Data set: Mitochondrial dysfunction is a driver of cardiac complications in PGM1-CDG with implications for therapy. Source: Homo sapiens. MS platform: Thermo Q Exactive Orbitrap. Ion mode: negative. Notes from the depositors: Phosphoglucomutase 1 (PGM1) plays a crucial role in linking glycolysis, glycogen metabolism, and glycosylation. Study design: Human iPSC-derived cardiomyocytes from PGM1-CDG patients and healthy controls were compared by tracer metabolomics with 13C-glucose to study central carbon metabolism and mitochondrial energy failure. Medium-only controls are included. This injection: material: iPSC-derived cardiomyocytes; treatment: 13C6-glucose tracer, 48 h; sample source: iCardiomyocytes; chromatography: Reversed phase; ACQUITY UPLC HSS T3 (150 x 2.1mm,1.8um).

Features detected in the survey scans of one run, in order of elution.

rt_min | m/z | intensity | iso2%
15.25 | 133.014 | 8.1e6 | -
15.25 | 175.098 | 7.2e6 | -
15.26 | 145.087 | 1.5e7 | -
15.29 | 176.101 | 6.5e5 | -
15.30 | 161.082 | 7.1e5 | -
15.31 | 352.158 | 7.0e5 | -
15.34 | 130.944 | 1.1e7 | -
15.40 | 143.035 | 8.6e6 | -
15.40 | 181.010 | 5.0e5 | -
15.41 | 145.087 | 1.2e7 | -
15.42 | 130.944 | 1.1e7 | -
15.42 | 133.014 | 7.2e6 | -
15.45 | 143.035 | 9.9e6 | -
15.48 | 143.035 | 1.1e7 | -
15.49 | 119.035 | 4.9e6 | -
15.49 | 169.017 | 1.2e6 | -
15.51 | 175.016 | 1.1e6 | -
15.56 | 145.087 | 1.6e7 | 1
15.56 | 227.090 | 5.0e5 | -
15.57 | 85.030 | 8.3e5 | -
15.58 | 145.087 | 1.6e7 | -
15.58 | 176.019 | 8.6e5 | -
15.58 | 130.023 | 7.9e5 | -
15.59 | 173.009 | 7.2e6 | 27
15.59 | 119.035 | 4.7e6 | -
15.59 | 177.023 | 6.0e5 | -
15.60 | 116.929 | 1.5e7 | -
15.60 | 129.019 | 2.6e6 | -
15.65 | 143.035 | 1.4e7 | -
15.65 | 193.026 | 1.8e6 | -
15.65 | 210.150 | 7.1e5 | -
15.66 | 116.929 | 1.5e7 | -
15.66 | 145.087 | 1.1e7 | -
15.66 | 99.045 | 3.2e6 | -
15.67 | 200.093 | 3.4e6 | -
15.67 | 208.134 | 2.7e6 | -
15.68 | 130.944 | 1.1e7 | -
15.68 | 186.114 | 1.3e6 | -
15.68 | 135.021 | 5.2e5 | -
15.71 | 143.035 | 1.2e7 | -
15.71 | 195.033 | 1.3e6 | -
15.74 | 119.035 | 5.0e6 | -
15.74 | 426.022 | 3.1e6 | -
15.74 | 194.030 | 2.4e6 | -
15.74 | 431.039 | 1.7e6 | 12
15.75 | 135.021 | 5.3e5 | -
15.76 | 130.944 | 1.1e7 | -
15.76 | 196.036 | 1.3e6 | -
15.78 | 184.098 | 6.3e5 | -
15.81 | 345.008 | 6.4e5 | -
15.83 | 119.035 | 4.5e6 | -
15.84 | 141.017 | 1.6e7 | -
15.89 | 119.035 | 4.4e6 | -
15.89 | 196.036 | 6.7e6 | -
15.92 | 205.035 | 2.1e6 | -
15.93 | 141.017 | 1.7e7 | -
15.93 | 116.929 | 1.6e7 | -
15.93 | 111.009 | 3.8e6 | -
15.93 | 112.012 | 2.1e6 | -
15.93 | 113.016 | 1.9e6 | -
15.94 | 121.029 | 9.3e6 | -
15.94 | 196.036 | 8.1e6 | 2
15.94 | 170.119 | 2.3e6 | -
15.94 | 114.019 | 1.1e6 | -
15.94 | 286.238 | 5.6e5 | -
15.94 | 206.039 | 5.3e5 | -
15.94 | 115.022 | 5.3e5 | -
15.95 | 268.119 | 6.6e6 | -
15.95 | 213.002 | 5.5e5 | -
16.03 | 121.030 | 1.3e7 | -
16.04 | 116.929 | 1.5e7 | -
16.07 | 116.929 | 1.5e7 | -
16.08 | 141.017 | 1.5e7 | -
16.08 | 175.061 | 1.4e7 | 1
16.08 | 121.030 | 1.2e7 | -
16.08 | 130.944 | 1.1e7 | -
16.10 | 141.017 | 1.5e7 | -
16.10 | 155.002 | 3.9e6 | -
16.11 | 212.075 | 1.4e7 | -
16.11 | 130.944 | 1.0e7 | -
16.26 | 119.035 | 4.8e6 | -
16.26 | 172.098 | 3.2e6 | -
16.28 | 141.017 | 1.5e7 | -
16.28 | 99.926 | 2.2e6 | -
16.28 | 131.071 | 1.8e6 | -
16.29 | 100.934 | 5.4e6 | -
16.38 | 141.017 | 1.5e7 | -
16.42 | 119.035 | 5.3e6 | -
16.42 | 132.923 | 3.4e6 | -
16.43 | 99.082 | 6.1e5 | -
16.44 | 133.014 | 6.0e6 | -
16.45 | 159.103 | 9.5e6 | -
16.45 | 157.087 | 7.2e6 | -
16.46 | 87.009 | 5.0e6 | -
16.47 | 100.934 | 5.8e6 | -
16.51 | 116.921 | 3.8e6 | -
16.52 | 130.944 | 1.4e7 | -
16.52 | 99.926 | 2.4e6 | -
16.52 | 198.113 | 1.7e6 | -
16.56 | 116.929 | 1.7e7 | -
16.56 | 130.944 | 1.2e7 | -
16.56 | 270.134 | 1.8e6 | -
16.57 | 116.921 | 3.2e6 | -
16.58 | 180.103 | 5.3e5 | -
16.59 | 115.922 | 6.5e5 | -
16.64 | 141.017 | 1.2e7 | -
16.67 | 141.017 | 1.2e7 | -
16.67 | 157.087 | 8.8e6 | -
16.70 | 157.087 | 9.3e6 | -
16.70 | 155.071 | 9.0e6 | -
16.71 | 117.929 | 2.3e6 | -
16.72 | 119.035 | 4.5e6 | -
16.73 | 100.934 | 6.1e6 | -
16.74 | 158.090 | 7.8e5 | -
16.75 | 133.014 | 5.2e6 | -
16.75 | 187.098 | 4.0e6 | -
16.76 | 141.017 | 1.1e7 | -
16.78 | 116.921 | 3.4e6 | -
16.79 | 369.275 | 5.5e5 | -
16.83 | 352.157 | 1.0e6 | -
16.85 | 116.929 | 1.7e7 | -
16.86 | 214.145 | 5.9e5 | -
16.87 | 155.071 | 1.0e7 | -
16.87 | 100.934 | 5.9e6 | -
16.87 | 119.035 | 4.6e6 | -
16.92 | 133.014 | 5.2e6 | -
16.92 | 119.035 | 5.2e6 | -
16.92 | 132.923 | 3.9e6 | -
16.92 | 142.124 | 1.5e6 | -
16.92 | 130.944 | 1.3e7 | -
16.92 | 111.082 | 3.0e6 | -
16.92 | 159.030 | 2.0e6 | -
16.92 | 224.129 | 7.4e5 | -
16.93 | 155.071 | 1.2e7 | 1
16.93 | 205.035 | 1.2e6 | -
16.94 | 100.934 | 6.1e6 | -
16.94 | 192.067 | 3.0e6 | -
16.95 | 141.017 | 1.0e7 | -
16.96 | 129.056 | 3.2e6 | -
16.98 | 141.017 | 1.1e7 | -
16.99 | 155.071 | 1.1e7 | -
16.99 | 100.934 | 5.9e6 | -
16.99 | 157.087 | 5.1e6 | -
16.99 | 160.106 | 5.1e6 | -
16.99 | 119.035 | 4.3e6 | -
16.99 | 115.040 | 3.8e6 | -
16.99 | 241.106 | 7.6e5 | -
17.00 | 288.181 | 2.2e6 | -
17.03 | 129.056 | 7.4e6 | -
17.04 | 141.017 | 1.2e7 | -
17.06 | 133.014 | 5.3e6 | -
17.06 | 119.035 | 5.0e6 | -
17.06 | 132.923 | 3.9e6 | -
17.06 | 116.921 | 3.4e6 | -
17.06 | 101.024 | 3.0e6 | -
17.06 | 121.030 | 2.4e6 | -
17.06 | 99.926 | 2.3e6 | -
17.09 | 155.071 | 7.3e6 | -
17.10 | 141.017 | 1.3e7 | -
17.10 | 133.014 | 4.7e6 | -
17.10 | 157.087 | 4.7e6 | -
17.10 | 116.921 | 3.4e6 | -
17.11 | 145.087 | 4.4e6 | -
17.11 | 168.103 | 6.8e5 | -
17.16 | 130.944 | 1.3e7 | -
17.16 | 100.934 | 6.1e6 | -
17.16 | 133.014 | 4.4e6 | -
17.16 | 116.921 | 3.2e6 | -
17.18 | 141.017 | 1.1e7 | -
17.19 | 212.075 | 1.4e7 | -
17.19 | 258.134 | 6.4e5 | -
17.20 | 119.035 | 4.4e6 | -
17.23 | 116.921 | 3.3e6 | -
17.29 | 145.087 | 9.3e6 | -
17.29 | 133.014 | 4.5e6 | -
17.29 | 132.923 | 3.7e6 | -
17.29 | 172.991 | 7.0e5 | -
17.33 | 143.108 | 2.8e6 | -
17.39 | 141.017 | 1.1e7 | -
17.41 | 211.059 | 5.0e5 | -
17.44 | 119.035 | 5.6e6 | -
17.48 | 145.087 | 1.4e7 | -
17.48 | 130.944 | 1.3e7 | -
17.48 | 100.934 | 5.8e6 | -
17.48 | 116.921 | 3.6e6 | -
17.51 | 119.035 | 4.7e6 | -
17.52 | 141.017 | 8.9e6 | -
17.52 | 193.026 | 1.2e6 | -
17.54 | 145.087 | 1.3e7 | -
17.57 | 130.944 | 1.3e7 | -
17.57 | 133.014 | 5.0e6 | -
17.57 | 144.067 | 3.1e6 | -
17.57 | 121.030 | 2.9e6 | -
17.57 | 165.019 | 1.7e6 | -
17.57 | 311.049 | 5.0e5 | -
17.58 | 289.067 | 3.4e6 | -
17.58 | 286.129 | 1.2e6 | -
17.58 | 271.057 | 5.4e5 | -
17.64 | 191.020 | 5.1e6 | -
17.66 | 326.068 | 4.8e5 | -
